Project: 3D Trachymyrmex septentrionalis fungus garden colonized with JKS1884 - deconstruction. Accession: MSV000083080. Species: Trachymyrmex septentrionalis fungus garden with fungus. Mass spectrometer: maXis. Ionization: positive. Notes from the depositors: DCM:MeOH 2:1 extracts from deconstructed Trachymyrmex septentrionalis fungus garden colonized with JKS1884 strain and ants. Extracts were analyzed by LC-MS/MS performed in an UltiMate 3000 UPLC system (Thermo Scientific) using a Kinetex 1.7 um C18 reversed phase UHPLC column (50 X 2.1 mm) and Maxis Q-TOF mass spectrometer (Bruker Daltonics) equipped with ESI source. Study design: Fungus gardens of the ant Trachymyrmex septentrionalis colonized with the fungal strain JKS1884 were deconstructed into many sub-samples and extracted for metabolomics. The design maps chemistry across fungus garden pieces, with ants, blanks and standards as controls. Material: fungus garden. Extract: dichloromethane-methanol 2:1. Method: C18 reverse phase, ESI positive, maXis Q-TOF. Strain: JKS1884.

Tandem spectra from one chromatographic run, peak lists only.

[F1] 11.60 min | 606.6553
strong (>30%): 606.6535
medium (5-30%): 323.3277
weak (<5%): 267.2670 282.3169 284.3021 340.3692 354.3660 590.6518 604.6233 604.6559

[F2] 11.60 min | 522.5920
strong (>30%): 522.5926
medium (5-30%): 268.2989 270.3160 296.3386 506.5598 520.5742
weak (<5%): 239.2360 256.3102 267.2643 270.2765

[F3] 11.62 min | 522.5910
strong (>30%): 522.5951
medium (5-30%): 239.2358 267.2635 268.2969 270.3149 520.5748
weak (<5%): 137.1314 271.3064 282.3203 284.3305

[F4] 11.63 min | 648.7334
strong (>30%): 648.7345
medium (5-30%): 134.9820 136.0804 175.0281 247.0418 521.5538 589.4765 646.7148
weak (<5%): 151.0865 508.3689

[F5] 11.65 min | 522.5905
strong (>30%): 522.5942
medium (5-30%): 239.2343 267.2686 268.3007 270.3156 284.3280 296.3288 506.5620 520.5757
weak (<5%): 97.1001

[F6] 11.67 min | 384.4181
strong (>30%): 254.2822 272.2918
medium (5-30%): 184.1981 198.2202 256.2991 257.3035 273.2996 322.3410 382.4397 384.4133

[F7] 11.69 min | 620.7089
strong (>30%): 620.7056
medium (5-30%): 289.9444 300.3244 393.9742 413.9733 475.9863 540.0049 558.0278
weak (<5%): 245.9325 415.9695

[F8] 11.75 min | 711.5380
strong (>30%): 433.3037 434.3122 711.5367
medium (5-30%): 95.0889 119.0855 393.3003 433.5025 435.3024 474.3642 475.3739

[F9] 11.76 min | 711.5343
strong (>30%): 433.3091 711.5366
medium (5-30%): 171.0526 300.3263 433.2460 434.3124 435.2993 474.3816 693.5193
weak (<5%): 708.4047

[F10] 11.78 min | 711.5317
strong (>30%): 433.3037 711.5372
medium (5-30%): 109.1032 236.1458 282.2773 434.3073 435.3051 474.3762
weak (<5%): 117.0694 433.0402

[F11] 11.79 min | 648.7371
strong (>30%): 648.7343
medium (5-30%): 111.1214 328.3585 340.3930 646.7114
weak (<5%): 264.2744 265.2817 324.3598 325.1905 356.3791

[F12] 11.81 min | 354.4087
strong (>30%): 354.4046
weak (<5%): 165.0421 177.0568 181.0840 231.1740
